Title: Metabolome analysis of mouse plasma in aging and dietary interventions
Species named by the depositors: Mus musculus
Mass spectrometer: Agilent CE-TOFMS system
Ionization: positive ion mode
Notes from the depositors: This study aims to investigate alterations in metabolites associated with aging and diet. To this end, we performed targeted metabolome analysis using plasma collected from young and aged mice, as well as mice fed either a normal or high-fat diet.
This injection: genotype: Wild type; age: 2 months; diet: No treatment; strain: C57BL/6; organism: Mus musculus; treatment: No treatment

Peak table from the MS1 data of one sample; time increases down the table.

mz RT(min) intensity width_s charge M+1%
67.314 37.91 2.6e3 9 - -
66.253 37.93 7.8e3 14 - -
116.996 37.94 4.7e3 9 - -
209.035 37.94 2.6e3 22 - -
66.024 37.95 8.7e3 9 - -
68.022 37.95 4.0e3 12 - -
55.037 37.96 1.0e4 10 - -
425.220 37.97 7.1e3 6 - -
267.228 37.98 2.6e3 9 - -
177.007 37.99 3.7e3 11 - -
66.719 38.00 4.2e3 4 - -
66.230 38.01 8.2e3 10 - -
97.211 38.01 2.6e3 3 - -
67.361 38.01 2.6e3 4 - -
87.082 38.03 2.7e3 8 - -
66.370 38.04 6.5e3 3 - -
83.149 38.04 2.6e3 31 - -
175.136 38.06 4.2e3 8 - -
66.964 38.06 3.3e3 5 - -
163.002 38.07 4.0e3 11 - -
135.027 38.07 2.6e3 14 - -
66.286 38.08 7.2e3 5 - -
67.180 38.08 3.5e3 7 - -
369.295 38.10 4.2e3 5 - -
107.072 38.10 3.7e3 10 - -
103.074 38.10 2.9e3 29 - -
177.012 38.11 3.3e3 11 - -
67.285 38.11 2.7e3 5 - -
66.409 38.13 5.8e3 6 - -
64.017 38.13 3.4e3 45 - -
354.289 38.13 3.3e3 12 - -
66.024 38.14 8.7e3 11 - -
66.455 38.14 5.7e3 5 - -
354.283 38.14 3.6e3 21 - -
66.230 38.15 8.1e3 5 - -
182.033 38.15 2.7e3 34 - -
55.037 38.16 1.0e4 3 - -
67.026 38.16 3.2e3 3 - -
67.002 38.17 3.1e3 3 - -
195.036 38.17 2.9e3 3 - -
151.095 38.20 4.3e3 35 - -
297.245 38.20 2.7e3 11 - -
66.813 38.21 3.8e3 5 - -
66.841 38.21 3.6e3 6 - -
97.216 38.23 2.6e3 5 - -
134.997 38.24 6.6e3 19 - -
153.007 38.25 6.5e3 30 - -
153.031 38.25 6.3e3 23 - -
162.996 38.25 5.9e3 5 - -
219.055 38.25 5.7e3 17 - -
165.003 38.25 3.6e3 4 - -
84.959 38.25 3.1e3 12 - -
179.029 38.25 2.9e3 27 - -
195.028 38.25 2.8e3 3 - -
165.063 38.26 5.4e3 35 - -
66.521 38.26 5.0e3 5 - -
83.149 38.26 2.6e3 8 - -
68.017 38.27 4.2e3 11 - -
67.219 38.27 3.1e3 5 - -
66.409 38.28 5.8e3 3 - -
64.019 38.29 2.6e3 7 - -
66.484 38.30 5.3e3 7 - -
165.059 38.31 4.6e3 10 - -
107.072 38.33 3.7e3 9 - -
129.033 38.33 3.7e3 39 - -
66.850 38.34 4.2e3 7 - -
67.161 38.35 4.0e3 10 - -
425.219 38.39 7.4e3 19 - -
151.090 38.39 3.5e3 7 - -
66.992 38.39 3.2e3 5 - -
75.079 38.40 5.4e3 5 - -
66.512 38.40 5.1e3 3 - -
66.024 38.41 8.6e3 5 - -
457.353 38.41 3.0e3 66 - -
66.549 38.44 5.1e3 7 - -
174.993 38.46 6.0e3 15 - -
75.075 38.46 5.6e3 9 - -
219.020 38.46 3.3e3 5 - -
191.039 38.47 6.4e3 29 - -
147.041 38.47 4.7e3 21 - -
265.027 38.48 7.9e3 17 - -
207.025 38.48 7.2e3 29 - -
93.024 38.48 6.3e3 10 - -
235.069 38.48 5.1e3 18 1 22
249.051 38.48 3.4e3 17 1 26
237.041 38.49 5.4e3 4 - -
200.548 38.49 3.4e3 13 - -
325.022 38.50 5.8e3 9 - -
234.991 38.51 3.4e3 11 - -
192.053 38.51 3.2e3 17 2 27
107.069 38.53 4.0e3 13 - -
109.051 38.53 3.8e3 18 - -
425.219 38.54 8.0e3 19 - -
123.066 38.54 3.4e3 17 - -
181.063 38.55 1.1e4 11 - -
251.040 38.55 5.7e3 13 - -
249.089 38.55 4.5e3 21 - -
293.072 38.56 9.8e3 15 1 23
203.054 38.56 7.8e3 15 - -
131.032 38.56 3.4e3 17 - -
177.059 38.56 3.0e3 15 - -
128.996 38.56 2.9e3 18 - -
225.040 38.57 5.0e3 19 - -
151.096 38.57 3.9e3 9 - -
129.029 38.57 3.2e3 7 - -
77.059 38.57 3.0e3 5 - -
83.149 38.57 2.7e3 13 - -
114.025 38.58 7.5e3 21 - -
93.019 38.58 5.4e3 9 - -
75.052 38.59 4.0e3 7 - -
66.474 38.60 5.2e3 4 - -
223.041 38.60 5.1e3 18 - -
77.062 38.60 2.8e3 25 - -
108.066 38.61 5.9e3 17 - -
66.409 38.61 5.8e3 7 - -
87.080 38.61 2.7e3 41 - -
63.045 38.63 6.5e3 19 - -
135.007 38.64 4.7e3 12 - -
267.228 38.65 3.2e3 17 - -
107.072 38.69 3.8e3 29 - -
75.045 38.69 3.6e3 78 - -
211.042 38.69 2.6e3 11 - -
66.028 38.70 8.8e3 6 - -
75.079 38.70 5.6e3 10 - -
107.069 38.71 3.9e3 5 - -
66.794 38.73 3.7e3 7 - -
93.087 38.78 7.1e3 560 - -
151.090 38.78 4.0e3 12 - -
135.027 38.78 2.8e3 7 - -
75.079 38.79 5.5e3 5 - -
165.058 38.79 3.8e3 13 - -
66.611 38.80 4.6e3 3 - -
68.021 38.81 3.9e3 21 - -
297.245 38.81 2.8e3 30 - -
297.238 38.83 2.7e3 9 - -
385.291 38.84 2.7e3 113 - -
84.963 38.86 2.9e3 10 - -
66.352 38.87 6.6e3 3 - -
116.986 38.87 5.1e3 9 - -
93.024 38.90 6.5e3 37 - -
87.042 38.94 3.5e3 130 - -
64.020 38.94 3.2e3 9 - -
162.996 38.95 5.0e3 15 - -
116.996 38.95 4.6e3 5 - -
66.230 39.00 8.1e3 6 - -
151.088 39.04 4.2e3 13 - -
182.998 39.05 4.1e3 4 - -
132.960 39.05 3.9e3 13 - -
125.039 39.05 2.8e3 38 - -
235.027 39.05 2.6e3 6 - -
66.587 39.06 4.7e3 11 - -
196.004 39.06 3.7e3 11 - -
163.986 39.06 2.5e3 11 - -
65.940 39.08 9.5e3 7 - -
69.000 39.08 5.1e3 7 - -
66.343 39.09 6.4e3 5 - -
197.229 39.09 2.6e3 34 - -
93.019 39.10 7.6e3 10 - -
66.033 39.11 8.6e3 7 - -
116.997 39.11 5.2e3 11 - -
449.289 39.11 2.6e3 25 1 32
162.996 39.13 4.1e3 4 - -
251.073 39.13 3.0e3 65 - -
297.239 39.14 2.9e3 27 - -
66.673 39.15 4.5e3 5 - -
425.220 39.16 6.7e3 7 - -
66.254 39.17 7.7e3 7 - -
75.077 39.18 6.0e3 62 - -
66.540 39.18 5.0e3 7 - -
55.037 39.19 9.9e3 5 - -
65.912 39.20 1.0e4 6 - -
67.271 39.21 2.7e3 7 - -
165.058 39.24 6.7e3 39 - -
162.995 39.24 5.2e3 6 - -
196.004 39.25 3.0e3 19 - -
66.230 39.27 8.6e3 10 - -
66.922 39.28 3.4e3 9 - -
182.033 39.28 3.2e3 31 - -
84.077 39.29 2.6e3 147 - -
66.841 39.30 3.8e3 5 - -
67.242 39.30 2.9e3 5 - -
125.035 39.31 2.7e3 14 - -
87.080 39.31 2.5e3 18 - -
64.980 39.33 2.7e3 5 - -
135.023 39.34 2.7e3 3 - -
66.211 39.35 8.7e3 6 - -
69.000 39.35 5.1e3 3 - -
68.021 39.35 4.1e3 18 - -
67.304 39.36 2.6e3 6 - -
55.037 39.38 1.1e4 7 - -
66.898 39.38 3.5e3 4 - -
67.256 39.38 2.8e3 4 - -
182.033 39.39 2.9e3 12 - -
83.149 39.39 2.6e3 69 - -
153.031 39.40 6.8e3 39 - -
162.991 39.40 6.4e3 3 - -
151.095 39.40 4.2e3 81 - -
84.962 39.40 3.3e3 42 - -
116.986 39.41 6.8e3 11 - -
66.851 39.41 3.5e3 7 - -
